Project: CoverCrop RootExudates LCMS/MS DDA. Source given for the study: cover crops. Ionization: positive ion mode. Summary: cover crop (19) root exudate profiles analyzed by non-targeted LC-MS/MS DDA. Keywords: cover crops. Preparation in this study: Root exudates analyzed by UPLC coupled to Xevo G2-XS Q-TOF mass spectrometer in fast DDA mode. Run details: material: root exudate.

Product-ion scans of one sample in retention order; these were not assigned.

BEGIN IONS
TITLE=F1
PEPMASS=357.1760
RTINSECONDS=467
70.074 94
141.042 100
156.051 59
177.100 58
180.027 50
209.121 53
224.178 48
255.876 64
263.212 66
271.189 59
END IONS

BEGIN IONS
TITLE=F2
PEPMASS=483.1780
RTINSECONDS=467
149.027 49
149.034 61
164.119 49
249.197 100
278.136 46
281.135 82
313.195 71
358.278 54
367.178 71
403.367 96
END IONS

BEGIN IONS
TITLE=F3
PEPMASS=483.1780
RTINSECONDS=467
177.101 64
195.119 72
208.170 78
212.057 71
281.131 67
294.138 52
305.106 66
313.201 97
366.117 66
465.295 100
END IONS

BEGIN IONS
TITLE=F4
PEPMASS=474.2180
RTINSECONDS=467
174.034 52
189.064 63
191.074 100
298.086 74
299.137 52
330.203 51
359.203 81
393.133 51
393.146 98
438.926 47
END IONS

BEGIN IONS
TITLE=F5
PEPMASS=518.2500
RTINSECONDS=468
225.159 49
253.141 50
254.115 64
263.161 55
297.175 100
303.160 53
317.186 45
391.697 60
409.146 53
501.336 60
END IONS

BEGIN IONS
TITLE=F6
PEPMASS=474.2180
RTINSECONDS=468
209.120 56
257.078 49
299.140 100
350.926 40
392.112 36
393.148 84
429.274 47
440.268 36
456.305 79
474.218 82
END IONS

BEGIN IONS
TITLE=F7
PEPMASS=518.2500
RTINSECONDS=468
164.114 100
176.120 47
177.097 43
317.173 47
328.146 43
341.170 74
359.670 89
389.199 51
404.693 77
423.169 62
END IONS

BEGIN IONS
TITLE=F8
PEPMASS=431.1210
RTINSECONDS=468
135.079 49
163.158 60
185.168 48
207.075 100
308.098 54
327.084 61
357.137 61
360.233 46
391.127 46
391.200 48
END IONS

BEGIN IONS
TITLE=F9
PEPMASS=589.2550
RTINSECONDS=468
133.085 70
243.090 52
295.149 54
311.072 83
311.092 100
369.160 59
463.133 83
531.257 100
549.263 64
567.852 55
END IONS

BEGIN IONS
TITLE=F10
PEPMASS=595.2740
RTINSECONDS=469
295.132 33
296.139 4
323.147 100
324.138 2
324.157 13
595.273 3
END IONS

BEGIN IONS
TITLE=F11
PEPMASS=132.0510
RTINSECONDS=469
65.033 3
65.040 11
85.939 3
91.054 100
92.058 18
107.058 4
115.060 3
117.057 6
117.068 3
126.964 4
END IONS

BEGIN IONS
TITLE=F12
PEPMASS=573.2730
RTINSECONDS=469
147.076 38
207.066 31
233.184 31
259.159 29
301.154 41
305.106 28
343.115 31
453.116 100
513.241 29
545.282 35
END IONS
